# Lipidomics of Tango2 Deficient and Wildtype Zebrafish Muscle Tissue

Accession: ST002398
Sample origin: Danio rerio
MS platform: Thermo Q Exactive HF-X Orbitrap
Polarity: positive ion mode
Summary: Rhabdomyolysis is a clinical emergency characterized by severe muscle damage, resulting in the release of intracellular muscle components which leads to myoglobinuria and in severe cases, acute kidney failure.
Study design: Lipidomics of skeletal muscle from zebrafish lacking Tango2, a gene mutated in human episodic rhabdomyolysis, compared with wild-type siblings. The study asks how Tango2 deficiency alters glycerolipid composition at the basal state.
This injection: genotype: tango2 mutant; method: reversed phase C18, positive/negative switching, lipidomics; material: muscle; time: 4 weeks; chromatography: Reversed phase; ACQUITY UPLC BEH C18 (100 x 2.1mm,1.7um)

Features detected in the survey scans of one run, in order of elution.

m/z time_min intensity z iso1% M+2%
521.2513 2.00 3.8e6 1 47 -
564.3061 2.03 3.7e7 1 31 6
1059.6418 2.03 1.7e7 1 66 -
499.2689 2.03 6.7e6 - - -
524.3131 2.03 4.7e6 1 52 -
298.3468 2.03 4.6e6 1 23 -
540.3062 2.05 5.3e7 1 31 -
556.2801 2.05 4.3e7 1 29 8
422.3263 2.05 1.1e7 1 27 -
353.3526 2.05 3.7e6 1 36 -
1035.6414 2.07 1.8e7 1 59 -
524.3326 2.07 1.0e7 1 28 -
500.3130 2.07 1.0e7 1 30 -
481.2327 2.07 9.8e6 1 21 -
500.2765 2.09 7.9e6 1 35 -
415.3430 2.12 1.6e7 1 26 -
1109.6578 2.12 8.9e6 1 63 -
359.2578 2.12 5.2e6 1 35 -
361.2736 2.12 3.7e6 - - -
341.3525 2.14 7.9e7 1 24 3
1085.6572 2.14 3.6e7 1 66 -
282.2790 2.14 1.4e7 1 21 -
399.2503 2.14 4.4e6 1 26 -
1107.6408 2.14 4.2e6 1 61 -
547.2221 2.16 6.9e6 - - -
484.3841 2.16 6.5e6 1 27 -
335.2578 2.16 5.9e6 - - -
476.2766 2.16 5.5e6 1 33 -
506.3241 2.18 1.3e7 1 32 6
268.2634 2.18 6.8e6 - - -
532.2517 2.18 5.9e6 - - -
570.2829 2.18 5.4e6 1 41 -
572.4361 2.18 4.7e6 1 34 -
616.4627 2.18 3.6e6 1 36 -
468.3083 2.21 3.7e7 1 27 4
472.3425 2.21 4.1e6 1 32 -
489.2265 2.21 3.9e6 - - -
480.3080 2.23 7.9e6 1 28 -
606.2956 2.25 8.1e7 1 34 12
531.2483 2.25 2.2e7 - - -
574.3479 2.25 2.1e7 1 33 -
571.3488 2.25 1.8e7 - - -
556.3394 2.25 7.4e6 1 31 -
550.3283 2.27 1.9e7 1 35 -
1157.6548 2.27 1.0e7 1 60 26
1141.6815 2.27 7.8e6 1 83 21
528.4100 2.27 6.1e6 1 30 -
515.2743 2.27 4.1e6 1 32 -
1111.6727 2.29 2.9e7 1 66 22
583.2985 2.29 3.7e6 - - -
1061.6568 2.32 1.5e7 1 71 -
218.8501 2.32 4.4e6 - - -
532.2795 2.34 5.5e6 1 26 -
440.3577 2.34 5.2e6 - - -
1087.6729 2.36 2.9e7 1 65 29
332.3309 2.36 1.0e7 1 22 -
478.3292 2.36 4.4e6 1 29 -
621.2738 2.36 4.2e6 1 29 -
539.2410 2.36 4.1e6 - - -
355.3681 2.39 6.8e7 1 25 3
526.2929 2.39 4.5e7 1 31 7
385.2736 2.39 3.4e7 1 26 -
582.2958 2.39 1.2e7 - - -
1013.6573 2.39 5.4e6 1 52 17
353.1957 2.39 5.1e6 1 27 -
523.2668 2.39 4.7e6 - - -
548.2742 2.39 3.8e6 1 33 -
507.2482 2.39 3.6e6 - - -
566.3220 2.41 2.1e7 1 30 -
1063.6722 2.41 1.4e7 1 55 -
296.2947 2.41 1.3e7 - - -
550.3491 2.45 4.0e6 1 31 -
482.3243 2.50 5.5e7 1 28 5
424.3421 2.50 9.0e6 1 35 -
504.3056 2.50 4.3e6 - - -
542.3222 2.52 7.4e7 1 31 -
558.2958 2.52 4.1e7 1 30 9
1039.6729 2.52 2.9e7 1 55 17
499.2218 2.52 3.7e6 1 28 -
526.3481 2.54 1.7e7 1 29 6
483.2485 2.54 1.1e7 1 28 5
502.3287 2.57 1.4e7 1 26 -
502.2931 2.59 1.1e7 1 26 -
417.3586 2.59 1.1e7 1 28 -
361.2736 2.59 7.8e6 1 29 -
326.3780 2.64 7.1e6 1 23 -
337.2737 2.68 6.5e6 1 21 -
593.3408 2.68 3.6e6 - - -
478.2930 2.70 5.4e6 1 26 -
608.3120 2.70 5.0e6 1 36 -
454.3293 2.70 4.5e6 1 25 -
530.3219 2.70 4.2e6 - - -
562.3510 2.70 3.7e6 1 32 -
481.3486 2.72 4.1e6 - - -
281.2952 2.75 5.2e6 1 19 -
508.3402 2.80 6.5e7 1 29 -
539.2411 2.80 2.2e7 1 34 -
480.3451 2.80 1.6e7 - - -
523.2670 2.82 2.2e7 1 34 7
592.3377 2.82 1.0e7 - - -
